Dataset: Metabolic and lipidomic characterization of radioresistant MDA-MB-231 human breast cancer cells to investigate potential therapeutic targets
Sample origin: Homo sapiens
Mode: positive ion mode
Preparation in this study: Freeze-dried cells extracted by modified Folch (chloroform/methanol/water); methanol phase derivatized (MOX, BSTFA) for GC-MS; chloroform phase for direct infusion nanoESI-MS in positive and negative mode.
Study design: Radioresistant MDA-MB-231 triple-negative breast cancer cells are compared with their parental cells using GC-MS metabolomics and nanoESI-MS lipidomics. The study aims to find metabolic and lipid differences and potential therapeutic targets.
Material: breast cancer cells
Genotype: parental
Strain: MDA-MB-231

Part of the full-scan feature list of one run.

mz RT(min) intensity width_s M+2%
615.2 0.55 2.0e4 2 -
679.9 0.55 1.8e4 11 -
825.5 0.55 1.7e4 3 -
533.1 0.55 1.7e4 6 -
782.9 0.55 2.7e4 4 -
1036.4 0.55 2.4e4 7 -
806.5 0.55 2.4e4 8 -
833.1 0.55 2.4e4 2 -
718.7 0.55 2.0e4 1 -
1008.6 0.55 2.0e4 2 -
1155.9 0.55 1.8e4 2 -
810.0 0.55 1.7e4 3 -
822.7 0.55 1.7e4 4 -
1069.8 0.56 1.8e4 6 -
1088.2 0.56 1.8e4 2 -
835.5 0.56 1.6e4 3 -
895.7 0.56 2.5e4 7 -
768.5 0.56 2.5e4 7 -
576.7 0.56 2.5e4 12 -
703.6 0.56 2.3e4 6 -
794.5 0.56 2.0e4 6 -
579.7 0.56 2.0e4 9 -
821.5 0.56 1.9e4 4 -
811.5 0.56 1.8e4 9 -
777.1 0.56 1.8e4 3 -
626.9 0.56 1.7e4 14 -
1033.0 0.56 1.7e4 2 -
746.6 0.56 3.4e4 15 -
805.3 0.56 2.7e4 4 -
585.1 0.56 2.4e4 6 -
808.2 0.56 2.0e4 6 -
1034.4 0.56 1.9e4 10 -
944.2 0.56 1.9e4 4 -
537.0 0.56 1.8e4 2 -
615.9 0.56 1.7e4 4 -
705.4 0.56 1.6e4 7 -
762.0 0.56 3.5e4 2 -
782.6 0.56 3.4e4 12 -
904.0 0.56 2.0e4 1 -
1169.6 0.56 1.9e4 4 -
776.1 0.56 1.9e4 3 -
719.5 0.56 1.7e4 2 -
721.8 0.56 1.7e4 4 -
1009.6 0.56 3.1e4 2 -
789.9 0.56 3.1e4 3 -
810.5 0.56 2.3e4 9 -
735.5 0.56 2.1e4 3 -
577.8 0.56 1.9e4 4 -
1043.0 0.56 1.8e4 1 -
842.3 0.56 1.7e4 4 -
611.4 0.56 1.6e4 2 -
774.5 0.57 2.1e4 7 -
578.9 0.57 3.4e4 6 -
532.2 0.57 3.0e4 9 -
816.5 0.57 2.7e4 9 -
609.2 0.57 2.1e4 3 -
600.9 0.57 1.9e4 6 -
744.4 0.57 1.9e4 9 -
685.0 0.57 1.8e4 12 -
746.2 0.57 2.5e4 2 -
561.2 0.57 1.7e4 6 -
807.5 0.57 1.6e4 2 -
1035.6 0.57 2.7e4 12 -
798.5 0.57 2.5e4 1 -
718.4 0.57 2.5e4 8 -
783.6 0.57 2.4e4 9 -
775.2 0.57 2.2e4 2 -
747.6 0.57 1.9e4 8 -
1172.2 0.57 1.7e4 1 -
719.8 0.57 1.7e4 1 -
816.7 0.57 2.5e4 3 -
617.0 0.57 2.1e4 7 -
834.5 0.57 1.9e4 7 -
593.9 0.57 1.9e4 2 -
790.6 0.57 1.8e4 1 -
743.4 0.57 1.7e4 1 -
817.0 0.58 3.4e4 9 -
721.5 0.58 2.5e4 8 -
772.6 0.58 1.9e4 7 -
918.0 0.58 1.8e4 2 -
688.1 0.58 1.8e4 1 -
792.5 0.58 3.0e4 1 -
782.3 0.58 2.6e4 1 -
703.5 0.58 2.4e4 4 -
721.1 0.58 2.1e4 1 -
1057.0 0.58 2.0e4 4 -
1015.3 0.58 2.0e4 7 -
1041.3 0.58 1.7e4 1 -
758.4 0.58 3.5e4 1 -
704.8 0.58 1.9e4 8 -
579.1 0.58 3.0e4 2 -
594.4 0.58 2.7e4 3 -
585.0 0.58 2.3e4 7 -
608.5 0.58 2.2e4 5 -
684.0 0.58 1.9e4 6 -
677.1 0.58 1.8e4 6 -
586.1 0.58 1.8e4 9 -
768.1 0.58 1.7e4 2 -
813.6 0.58 1.6e4 4 -
820.6 0.58 2.3e4 1 -
797.5 0.58 2.3e4 8 -
784.2 0.58 2.2e4 1 -
795.5 0.58 2.0e4 7 -
1031.4 0.58 1.7e4 9 -
822.6 0.59 2.6e4 3 -
1035.1 0.59 2.5e4 14 -
592.6 0.59 2.2e4 2 -
730.5 0.59 2.1e4 8 -
1041.4 0.59 1.9e4 6 -
1032.3 0.59 1.9e4 8 -
480.6 0.59 1.9e4 5 -
707.4 0.59 1.7e4 8 -
793.5 0.59 1.7e4 4 -
944.2 0.59 1.7e4 5 -
625.7 0.59 1.6e4 2 -
832.6 0.59 1.9e4 3 -
799.3 0.59 1.8e4 10 -
806.1 0.59 1.8e4 10 -
756.6 0.59 1.8e4 1 -
686.0 0.59 1.7e4 4 -
1056.4 0.59 1.7e4 2 -
733.6 0.59 3.3e4 8 -
814.5 0.59 2.4e4 4 -
1030.3 0.59 1.8e4 3 -
668.0 0.59 1.7e4 4 -
596.7 0.59 1.7e4 2 -
824.2 0.59 2.5e4 5 -
815.9 0.59 2.4e4 2 -
508.6 0.59 2.3e4 10 -
1168.3 0.59 2.1e4 6 -
796.8 0.59 2.0e4 3 -
1042.1 0.59 1.9e4 4 -
1087.6 0.59 1.7e4 1 -
703.5 0.59 2.2e4 11 -
811.7 0.59 2.2e4 2 -
1039.2 0.59 2.0e4 2 -
1033.1 0.59 1.9e4 15 -
504.6 0.59 1.8e4 5 -
1014.1 0.60 3.1e4 11 -
783.6 0.60 2.5e4 8 -
798.8 0.60 2.1e4 11 -
676.2 0.60 1.6e4 11 -
532.2 0.60 3.4e4 6 -
896.2 0.60 3.1e4 4 -
1035.0 0.60 2.9e4 21 -
706.7 0.60 2.8e4 3 -
817.1 0.60 2.2e4 1 -
614.2 0.60 1.9e4 5 -
839.3 0.60 1.7e4 2 -
1170.3 0.60 2.4e4 2 -
1033.4 0.60 2.4e4 7 -
1069.1 0.60 2.3e4 2 -
748.3 0.60 2.1e4 4 -
791.0 0.60 2.1e4 9 -
793.0 0.60 2.0e4 4 -
610.6 0.60 2.0e4 2 -
707.5 0.60 2.0e4 8 -
733.3 0.60 3.3e4 1 -
822.9 0.60 2.4e4 5 -
1036.0 0.60 2.3e4 3 -
687.1 0.60 1.8e4 1 -
1042.7 0.60 2.2e4 2 -
613.0 0.60 2.1e4 5 -
832.0 0.60 2.0e4 8 -
943.9 0.60 2.0e4 7 -
810.6 0.61 2.8e4 3 -
812.6 0.61 2.7e4 4 -
775.5 0.61 2.3e4 6 -
626.9 0.61 2.2e4 7 -
798.4 0.61 2.0e4 4 -
1039.3 0.61 1.9e4 7 -
1027.9 0.61 1.8e4 4 -
825.7 0.61 1.8e4 2 -
522.5 0.61 1.7e4 8 -
772.8 0.61 2.1e4 3 -
1040.2 0.61 2.0e4 5 -
1038.4 0.61 1.7e4 2 -
537.3 0.61 1.7e4 3 -
821.3 0.61 2.1e4 8 -
825.0 0.61 2.1e4 4 -
1087.5 0.61 1.8e4 1 -
766.5 0.61 1.7e4 5 -
579.6 0.61 1.7e4 2 -
772.7 0.61 2.4e4 8 -
763.6 0.61 2.0e4 9 -
806.3 0.61 2.0e4 8 -
836.4 0.61 1.7e4 7 -
782.6 0.61 3.5e4 10 -
1009.0 0.61 3.2e4 3 -
595.4 0.61 2.7e4 5 -
985.6 0.61 2.2e4 4 -
563.9 0.61 2.1e4 3 -
806.2 0.61 2.1e4 1 -
716.5 0.61 2.0e4 2 -
763.3 0.61 1.9e4 5 -
756.5 0.61 1.8e4 3 -
797.4 0.62 2.4e4 6 -
747.4 0.62 2.1e4 8 -
537.1 0.62 2.0e4 13 -
612.1 0.62 1.8e4 7 -
808.6 0.62 2.8e4 4 -
762.9 0.62 2.7e4 1 -
706.5 0.62 2.6e4 5 -
774.6 0.62 2.4e4 5 -
1034.3 0.62 2.0e4 4 -
824.0 0.62 1.9e4 7 -
805.0 0.62 3.2e4 4 -
796.5 0.62 2.2e4 5 -
784.0 0.62 1.9e4 3 -
718.5 0.62 2.7e4 4 -
792.7 0.62 1.9e4 1 -
1170.3 0.62 1.7e4 5 -
564.7 0.62 1.7e4 3 -
780.6 0.62 1.7e4 2 -
826.3 0.63 1.9e4 10 -
1156.3 0.63 1.8e4 3 -
813.7 0.63 1.8e4 8 -
1043.7 0.63 1.8e4 8 -
1042.2 0.63 1.8e4 1 -
522.3 0.63 1.7e4 2 -
835.1 0.63 1.7e4 3 -
704.5 0.63 2.6e4 7 -
1070.4 0.63 2.1e4 3 -
1009.0 0.63 2.7e4 1 -
706.5 0.63 2.6e4 7 -
897.1 0.63 1.9e4 4 -
577.1 0.63 1.7e4 1 -
532.2 0.63 2.7e4 3 -
792.5 0.63 2.2e4 4 -
772.4 0.63 2.1e4 2 -
616.9 0.63 2.0e4 8 -
1155.8 0.63 1.9e4 7 -
686.9 0.63 1.9e4 2 -
624.9 0.63 1.8e4 15 -
608.6 0.63 1.8e4 2 -
808.6 0.63 2.5e4 3 -
747.7 0.63 2.1e4 6 -
616.6 0.64 1.8e4 11 -
746.1 0.64 1.7e4 1 -
627.0 0.64 1.7e4 11 -
579.0 0.64 2.8e4 2 -
797.1 0.64 2.5e4 2 -
1034.5 0.64 2.4e4 3 -
986.1 0.64 2.2e4 4 -
609.3 0.64 2.1e4 6 -
832.7 0.64 2.0e4 8 -
1169.3 0.64 1.9e4 5 -
504.7 0.64 1.8e4 2 -
598.8 0.64 1.7e4 13 -
789.7 0.64 3.0e4 5 -
608.9 0.64 2.8e4 9 -
577.6 0.64 2.7e4 3 -
833.0 0.64 2.2e4 6 -
1037.4 0.64 1.8e4 2 -
692.6 0.64 1.7e4 1 -
1039.7 0.64 1.7e4 5 -
718.1 0.64 1.6e4 2 -
1037.7 0.64 2.9e4 1 -
564.4 0.64 2.7e4 6 -
842.8 0.64 1.7e4 1 -
1009.3 0.64 3.6e4 4 -
734.3 0.64 2.2e4 2 -
598.5 0.64 2.0e4 8 -
814.4 0.64 2.0e4 3 -
1038.3 0.64 1.9e4 5 -
578.4 0.65 3.5e4 12 -
684.2 0.65 2.4e4 7 -
684.3 0.65 2.3e4 2 -
822.3 0.65 1.8e4 3 -
719.5 0.65 1.8e4 6 -
796.4 0.65 2.3e4 14 -
757.9 0.65 2.2e4 2 -
579.9 0.65 2.0e4 7 -
792.4 0.65 1.9e4 8 -
1034.0 0.65 1.7e4 1 -
600.2 0.65 1.7e4 2 -
800.1 0.65 3.3e4 4 -
1061.8 0.65 2.2e4 1 -
835.0 0.65 2.0e4 17 -
612.9 0.65 1.9e4 5 -
641.3 0.65 1.7e4 3 -
808.8 0.65 3.0e4 2 -
797.5 0.65 2.0e4 11 -
607.6 0.65 1.7e4 2 -
762.5 0.65 2.9e4 13 -
578.1 0.65 2.7e4 4 -
576.7 0.65 2.5e4 10 -
896.8 0.65 2.2e4 5 -
757.7 0.65 1.8e4 5 -
748.1 0.65 1.8e4 4 -
770.6 0.65 1.7e4 2 -
1056.4 0.65 1.7e4 4 -
748.5 0.66 2.4e4 9 -
719.6 0.66 2.0e4 3 -
794.5 0.66 1.9e4 8 -
718.7 0.66 1.8e4 1 -
565.0 0.66 1.8e4 6 -
773.5 0.66 1.7e4 3 -
687.0 0.66 1.6e4 3 -
686.0 0.66 1.6e4 8 -
704.1 0.66 1.9e4 6 -
1043.6 0.66 1.9e4 3 -
777.2 0.66 1.7e4 2 -
781.7 0.66 1.6e4 5 -
611.1 0.66 3.1e4 8 -
811.5 0.66 2.3e4 7 -
576.8 0.66 2.2e4 2 -
794.6 0.66 2.1e4 10 -
776.3 0.66 1.9e4 6 -
1019.8 0.66 1.8e4 4 -
533.1 0.66 1.8e4 10 -
1071.1 0.66 1.7e4 3 -
532.1 0.66 3.1e4 5 -
592.7 0.66 2.7e4 5 -
721.3 0.66 2.4e4 5 -
585.1 0.66 2.2e4 9 -
579.8 0.66 2.0e4 9 -
537.2 0.66 1.9e4 12 -
809.3 0.66 1.9e4 3 -
595.5 0.66 1.8e4 2 -
1034.4 0.66 1.8e4 7 -
791.4 0.66 1.6e4 3 -
985.3 0.66 2.9e4 10 -
608.6 0.66 2.3e4 9 -
810.2 0.66 1.9e4 3 -
896.8 0.66 1.8e4 1 -
577.0 0.67 3.3e4 3 -
762.7 0.67 2.8e4 2 -
563.8 0.67 2.2e4 3 -
624.5 0.67 1.8e4 3 -
754.6 0.67 1.7e4 2 -
680.2 0.67 1.6e4 5 -
594.7 0.67 3.4e4 6 -
1008.8 0.67 2.6e4 1 -
596.0 0.67 2.3e4 6 -
799.8 0.67 2.2e4 1 -
812.5 0.67 2.1e4 10 -
985.0 0.67 2.1e4 1 -
1168.5 0.67 2.0e4 6 -
599.2 0.67 1.9e4 5 -
1028.7 0.67 1.8e4 1 -
598.8 0.67 1.7e4 1 -
480.7 0.67 1.7e4 2 -
535.2 0.67 1.7e4 2 -
1014.5 0.67 2.9e4 2 -
746.2 0.67 2.4e4 1 -
504.6 0.67 2.3e4 2 -
807.4 0.67 2.1e4 5 -
798.6 0.67 2.0e4 4 -
735.5 0.67 1.9e4 7 -
825.9 0.67 1.9e4 2 -
825.2 0.67 1.9e4 6 -
600.2 0.67 1.7e4 2 -
1041.5 0.67 2.6e4 2 -
721.5 0.67 2.4e4 4 -
897.3 0.67 1.9e4 8 -
775.0 0.67 1.9e4 1 -
824.4 0.67 1.9e4 4 -
575.5 0.67 1.7e4 2 -
831.1 0.67 1.6e4 5 -
796.2 0.67 2.4e4 9 -
833.0 0.67 2.0e4 5 -
627.0 0.67 2.0e4 8 -
824.9 0.67 1.9e4 8 -
1039.3 0.67 1.8e4 11 -
576.0 0.67 1.7e4 2 -
532.3 0.68 2.8e4 2 -
1070.2 0.68 1.7e4 1 -
537.4 0.68 1.7e4 3 -
1033.7 0.68 1.7e4 5 -
780.5 0.68 1.6e4 1 -
1168.0 0.68 2.4e4 1 -
734.8 0.68 2.3e4 1 -
611.6 0.68 2.1e4 3 -
671.4 0.68 1.8e4 6 -
610.9 0.68 3.2e4 13 -
744.5 0.68 2.3e4 14 -
822.6 0.68 2.1e4 10 -
564.5 0.68 1.9e4 1 -
643.2 0.68 1.9e4 2 -
782.2 0.68 1.8e4 2 -
810.7 0.68 3.2e4 1 -
774.8 0.68 2.3e4 7 -
1040.7 0.68 2.0e4 1 -
522.6 0.68 2.2e4 8 -
614.9 0.68 2.0e4 12 -
608.0 0.68 1.8e4 8 -
895.8 0.69 3.2e4 10 -
783.9 0.69 2.5e4 7 -
783.4 0.69 2.3e4 3 -
591.1 0.69 1.9e4 8 -
762.4 0.69 3.2e4 11 -
685.1 0.69 1.8e4 4 -
1069.8 0.69 1.7e4 2 -
1032.1 0.69 1.7e4 5 -
733.4 0.69 3.2e4 4 -
1036.3 0.69 2.8e4 13 -
748.5 0.69 2.3e4 4 -
792.6 0.69 2.2e4 2 -
1072.3 0.69 2.1e4 2 -
